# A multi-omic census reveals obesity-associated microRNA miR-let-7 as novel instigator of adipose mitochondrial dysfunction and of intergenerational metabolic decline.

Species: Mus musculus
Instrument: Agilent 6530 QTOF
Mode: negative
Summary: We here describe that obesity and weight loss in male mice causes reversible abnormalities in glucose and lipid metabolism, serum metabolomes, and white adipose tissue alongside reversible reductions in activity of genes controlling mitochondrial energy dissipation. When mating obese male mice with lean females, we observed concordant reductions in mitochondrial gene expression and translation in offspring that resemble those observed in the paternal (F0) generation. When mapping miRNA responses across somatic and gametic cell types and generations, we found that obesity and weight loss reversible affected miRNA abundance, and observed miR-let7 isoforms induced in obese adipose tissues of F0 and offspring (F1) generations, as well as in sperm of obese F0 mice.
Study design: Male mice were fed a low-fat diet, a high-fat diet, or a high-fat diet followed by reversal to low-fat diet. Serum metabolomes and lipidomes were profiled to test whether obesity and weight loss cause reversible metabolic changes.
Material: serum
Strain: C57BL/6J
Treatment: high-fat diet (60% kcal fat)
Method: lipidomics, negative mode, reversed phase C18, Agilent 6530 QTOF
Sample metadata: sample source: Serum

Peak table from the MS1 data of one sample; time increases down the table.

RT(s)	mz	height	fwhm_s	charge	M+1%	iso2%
789	478.989	1.4e3	2	-	-	-
789	325.190	1.3e3	7	-	-	-
789	233.034	1.2e3	22	-	-	-
789	363.250	1.1e3	6	-	-	-
790	693.015	1.8e3	6	-	-	-
790	241.097	1.7e3	3	-	-	-
790	309.181	1.6e3	11	-	-	-
790	895.015	1.4e3	19	-	-	-
790	930.980	1.3e3	3	-	-	-
790	400.149	1.2e3	24	-	-	-
791	457.007	1.5e3	4	-	-	-
792	808.975	1.3e3	8	-	-	-
792	212.100	1.1e3	10	-	-	-
792	198.047	1.3e3	3	-	-	-
792	170.010	1.2e3	12	-	-	-
792	827.024	1.1e3	11	-	-	-
793	447.017	2.9e3	7	-	-	-
793	529.004	2.6e3	9	-	-	-
793	663.036	1.9e3	2	-	-	-
793	169.063	1.2e3	5	-	-	-
793	195.088	1.1e3	5	-	-	-
793	527.994	1.2e3	37	-	-	-
793	1080.997	1.1e3	6	-	-	-
794	693.006	2.1e3	53	-	-	-
794	539.007	2.1e3	5	-	-	-
794	179.065	1.4e3	19	-	-	-
794	469.206	3.0e3	5	-	-	-
795	309.174	1.2e3	3	-	-	-
795	423.127	1.2e3	21	-	-	-
795	505.004	1.8e3	4	-	-	-
795	199.063	1.1e3	3	-	-	-
796	531.018	1.3e3	5	-	-	-
796	142.122	1.3e3	7	-	-	-
796	478.993	1.2e3	10	-	-	-
796	339.205	1.1e3	3	-	-	-
796	359.188	1.2e3	21	-	-	-
797	611.007	2.3e3	26	1	47	-
797	134.050	1.6e3	45	-	-	-
797	373.204	1.4e3	27	-	-	-
797	1094.983	1.2e3	37	-	-	-
797	624.975	1.2e3	23	-	-	-
797	636.017	1.9e3	32	-	-	-
797	857.006	1.5e3	14	-	-	-
797	270.093	1.4e3	4	-	-	-
797	422.996	1.3e3	46	-	-	-
797	1012.989	1.3e3	38	-	-	-
797	382.138	1.3e3	14	-	-	-
797	1080.982	1.1e3	19	-	-	-
798	253.036	2.2e3	20	-	-	-
798	560.996	1.4e3	24	-	-	-
798	799.037	1.4e3	25	-	-	-
798	337.236	1.1e3	5	-	-	-
798	240.104	2.6e3	12	-	-	-
799	225.998	1.9e3	5	-	-	-
799	282.256	1.8e3	122	-	-	-
799	311.170	1.7e3	20	-	-	-
799	139.012	1.5e3	30	-	-	-
799	159.080	2.9e3	6	-	-	-
799	169.066	1.5e3	12	-	-	-
799	282.258	1.4e3	3	-	-	-
799	146.974	1.3e3	23	-	-	-
799	523.332	1.3e3	32	-	-	-
799	181.071	1.3e3	15	-	-	-
799	376.103	1.2e3	17	-	-	-
799	327.114	1.1e3	6	-	-	-
800	341.113	1.9e3	29	-	-	-
800	447.036	2.5e3	3	-	-	-
800	155.033	1.7e3	25	-	-	-
800	363.985	1.1e3	9	-	-	-
800	363.142	1.1e3	11	-	-	-
801	446.985	2.5e3	3	-	-	-
801	568.996	1.3e3	28	-	-	-
801	221.007	1.2e3	11	-	-	-
801	200.977	1.1e3	23	-	-	-
801	321.003	3.1e3	5	-	-	-
801	663.041	1.8e3	9	-	-	-
801	895.010	1.6e3	10	-	-	-
801	551.295	1.2e3	3	-	-	-
802	693.013	1.9e3	2	-	-	-
802	197.967	1.9e3	55	-	-	-
802	983.003	2.4e3	34	-	-	-
802	359.002	2.1e3	7	-	-	-
802	217.122	1.5e3	2	-	-	-
802	793.017	1.3e3	18	-	-	-
802	456.028	1.2e3	3	-	-	-
802	581.396	1.1e3	20	-	-	-
802	189.092	1.1e3	25	-	-	-
803	375.185	1.6e3	9	-	-	-
803	311.167	1.6e3	4	-	-	-
803	1029.019	1.1e3	28	-	-	-
803	612.315	1.7e3	80	-	-	-
803	531.020	1.3e3	5	-	-	-
803	410.317	1.2e3	26	-	-	-
804	693.002	1.9e3	2	1	34	-
804	179.065	1.2e3	6	-	-	-
804	663.046	1.8e3	2	-	-	-
805	134.052	1.3e3	7	-	-	-
805	212.097	1.2e3	4	-	-	-
805	875.014	1.1e3	33	-	-	-
805	467.011	1.1e3	8	-	-	-
